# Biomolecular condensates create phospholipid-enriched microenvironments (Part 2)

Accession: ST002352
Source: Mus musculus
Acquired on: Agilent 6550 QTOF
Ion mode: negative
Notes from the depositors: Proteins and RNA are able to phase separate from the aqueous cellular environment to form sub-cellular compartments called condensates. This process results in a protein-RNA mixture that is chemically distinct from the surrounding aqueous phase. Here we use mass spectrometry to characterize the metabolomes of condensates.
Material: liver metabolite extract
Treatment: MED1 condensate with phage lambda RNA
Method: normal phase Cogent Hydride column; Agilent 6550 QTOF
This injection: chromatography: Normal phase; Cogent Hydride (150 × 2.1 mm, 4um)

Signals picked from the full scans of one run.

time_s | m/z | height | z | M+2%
753 | 175.073 | 2.5e5 | - | -
753 | 157.062 | 8.5e4 | - | -
760 | 391.009 | 1.3e5 | - | -
763 | 203.946 | 4.8e4 | - | -
764 | 202.946 | 3.5e5 | - | -
764 | 200.951 | 4.6e4 | - | -
768 | 201.950 | 6.6e4 | - | -
781 | 216.962 | 8.9e4 | - | -
796 | 369.061 | 1.7e5 | - | -
804 | 351.051 | 2.2e5 | - | -
816 | 333.040 | 6.4e4 | - | -
847 | 473.035 | 8.4e4 | - | -
848 | 262.069 | 7.5e4 | - | -
852 | 340.001 | 4.4e4 | - | -
853 | 289.291 | 5.9e4 | - | -
868 | 289.280 | 6.0e4 | - | -
897 | 289.280 | 6.0e4 | - | -
899 | 389.052 | 5.1e4 | - | -
912 | 289.282 | 6.2e4 | - | -
919 | 316.117 | 4.8e4 | - | -
939 | 289.277 | 6.2e4 | - | -
947 | 289.288 | 6.4e4 | - | -
956 | 289.281 | 6.3e4 | - | -
957 | 291.153 | 1.6e6 | - | -
965 | 289.286 | 6.2e4 | - | -
968 | 491.045 | 4.9e4 | - | -
983 | 292.088 | 4.2e6 | - | -
984 | 247.094 | 1.4e5 | - | -
995 | 289.284 | 6.4e4 | - | -
1017 | 273.073 | 1.1e5 | - | -
1023 | 294.092 | 7.0e4 | - | -
1023 | 316.045 | 5.2e4 | - | -
1027 | 315.042 | 4.4e5 | - | -
1060 | 289.286 | 4.6e4 | - | -
1063 | 346.000 | 2.2e5 | - | -
1066 | 343.996 | 9.2e6 | 1 | -
1066 | 342.000 | 5.0e5 | 1 | -
1066 | 636.086 | 1.4e5 | 1 | -
1116 | 289.291 | 5.6e4 | - | -
1122 | 335.048 | 8.6e4 | - | -
1142 | 313.066 | 1.4e5 | - | -
1146 | 141.017 | 4.2e5 | - | -
1154 | 289.276 | 5.3e4 | - | -
1154 | 123.044 | 4.8e4 | - | -
1155 | 94.981 | 1.4e5 | - | -
1159 | 108.996 | 1.1e5 | - | -
1174 | 289.289 | 5.4e4 | - | -
1187 | 145.039 | 2.1e5 | - | -
1242 | 289.286 | 5.1e4 | - | -
1255 | 289.277 | 4.9e4 | - | -
1371 | 292.892 | 1.6e5 | - | -
1371 | 273.937 | 5.1e4 | - | -
1371 | 442.871 | 4.6e4 | - | -
1372 | 364.930 | 1.4e5 | 1 | -
1372 | 337.899 | 1.2e5 | - | -
1372 | 408.937 | 6.2e4 | - | -
1372 | 290.948 | 5.4e4 | - | -
1372 | 396.867 | 4.5e4 | 1 | 24
1373 | 486.878 | 9.0e4 | - | -
1373 | 395.922 | 8.0e4 | - | -
1373 | 454.889 | 6.5e4 | - | -
1373 | 396.920 | 4.9e4 | - | -
1374 | 440.874 | 2.1e5 | 1 | -
1374 | 335.903 | 1.3e5 | - | -
1374 | 154.949 | 8.9e4 | - | -
1374 | 562.858 | 6.1e4 | - | -
1374 | 482.887 | 6.1e4 | - | -
1374 | 543.851 | 5.0e4 | - | -
1374 | 602.869 | 4.9e4 | - | -
1375 | 350.915 | 5.9e5 | 1 | -
1375 | 336.899 | 5.3e5 | - | -
1375 | 232.925 | 4.2e5 | - | -
1375 | 484.881 | 3.9e5 | - | -
1375 | 272.937 | 2.4e5 | - | -
1375 | 349.918 | 1.5e5 | - | -
1375 | 310.903 | 1.0e5 | - | -
1375 | 259.921 | 7.1e4 | - | -
1375 | 362.896 | 6.1e4 | 1 | -
1375 | 274.934 | 4.7e4 | - | -
1375 | 586.860 | 4.6e4 | - | -
1376 | 246.941 | 2.0e5 | - | -
1376 | 292.946 | 8.1e4 | 1 | 13
1376 | 271.941 | 6.0e4 | - | -
1376 | 691.831 | 5.9e4 | - | -
1377 | 172.958 | 3.9e5 | - | -
1377 | 258.922 | 3.3e5 | - | -
1377 | 379.910 | 2.9e5 | - | -
1377 | 394.922 | 2.8e5 | - | -
1377 | 186.974 | 2.5e5 | - | -
1377 | 588.854 | 1.6e5 | 1 | 29
1377 | 338.897 | 8.8e4 | - | -
1377 | 257.925 | 8.7e4 | - | -
1377 | 544.848 | 8.2e4 | 1 | 26
1378 | 380.907 | 5.9e5 | 1 | 20
1378 | 483.883 | 2.4e5 | - | -
1378 | 587.857 | 1.3e5 | - | -
1378 | 393.925 | 1.3e5 | - | -
1378 | 302.929 | 1.2e5 | - | -
1378 | 439.877 | 1.0e5 | - | -
1378 | 497.899 | 7.2e4 | - | -
